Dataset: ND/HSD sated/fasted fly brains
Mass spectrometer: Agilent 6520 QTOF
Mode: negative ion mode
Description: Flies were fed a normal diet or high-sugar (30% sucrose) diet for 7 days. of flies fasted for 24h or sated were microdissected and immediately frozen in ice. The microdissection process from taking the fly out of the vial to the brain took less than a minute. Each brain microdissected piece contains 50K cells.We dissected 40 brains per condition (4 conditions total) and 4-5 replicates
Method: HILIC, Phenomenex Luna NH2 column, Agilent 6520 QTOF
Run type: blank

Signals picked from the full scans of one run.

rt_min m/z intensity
0.36 233.923 1.2e3
0.41 247.047 1.7e3
0.53 174.954 1.7e3
0.58 247.045 1.8e3
0.64 233.045 1.3e3
0.78 194.938 1.8e3
0.99 210.925 2.6e3
0.99 270.880 1.5e3
1.01 257.922 1.3e3
1.13 208.070 2.0e3
1.14 186.972 1.3e3
1.18 156.949 1.4e3
1.23 312.906 1.3e3
1.23 192.904 1.3e3
1.24 171.139 1.5e3
1.24 132.940 1.3e3
1.26 154.949 1.4e4
1.26 248.977 4.0e3
1.26 176.045 2.8e3
1.26 194.939 1.8e3
1.26 247.047 1.8e3
1.26 233.048 1.5e3
1.28 286.911 3.2e3
1.28 338.900 1.4e3
1.28 234.923 1.3e3
1.31 396.867 3.1e3
1.31 288.913 1.3e3
1.46 335.901 1.6e3
1.48 258.921 2.8e3
1.48 286.911 2.4e3
1.48 288.909 1.4e3
1.49 194.934 1.5e3
1.53 270.880 1.3e3
1.54 248.972 3.9e3
1.54 338.896 1.3e3
1.54 312.905 1.3e3
1.56 233.925 1.2e3
1.61 396.864 2.8e3
1.61 474.841 2.4e3
1.61 337.896 1.5e3
1.61 247.050 1.3e3
1.64 285.099 2.1e3
1.66 207.069 1.1e4
1.69 157.123 4.0e3
1.69 242.175 3.9e3
1.69 356.333 3.6e3
1.69 585.342 2.9e3
1.69 997.015 1.6e3
1.71 336.327 5.7e4
1.71 366.337 1.3e4
1.71 396.347 7.5e3
1.71 350.306 3.1e3
1.71 308.296 3.1e3
1.71 412.341 2.1e3
1.71 208.071 1.8e3
1.71 239.060 1.3e3
1.73 426.358 3.3e4
1.73 59.015 9.6e3
1.73 428.348 3.6e3
1.73 368.322 2.3e3
1.73 283.264 1.6e3
1.73 193.052 1.3e3
1.73 334.312 1.2e3
1.74 966.997 2.2e4
1.74 966.000 1.7e4
1.74 955.972 1.3e4
1.74 402.313 7.7e3
1.74 996.011 7.6e3
1.74 372.303 1.9e3
1.74 1015.981 1.6e3
1.74 1034.992 1.6e3
1.76 352.320 1.9e3
1.81 208.934 3.6e3
1.83 175.043 2.0e4
1.83 232.924 1.1e4
1.83 286.911 5.0e3
1.83 292.891 2.7e3
1.83 325.018 1.5e3
1.83 253.023 1.3e3
1.84 310.901 1.7e3
1.86 288.908 2.0e3
1.86 121.030 1.5e3
1.88 210.923 2.2e3
1.88 255.234 1.9e3
1.88 249.030 1.8e3
1.88 194.937 1.7e3
1.89 247.043 3.4e3
1.89 233.044 1.5e3
1.94 174.956 1.9e3
1.96 234.923 1.6e3
1.96 141.016 1.5e3
1.96 176.982 1.2e3
1.99 132.936 1.5e3
2.01 116.962 2.9e3
2.08 585.342 1.9e3
2.08 270.882 1.4e3
2.09 194.938 2.0e3
2.14 367.340 4.3e3
2.14 350.307 2.4e3
2.14 368.323 1.8e3
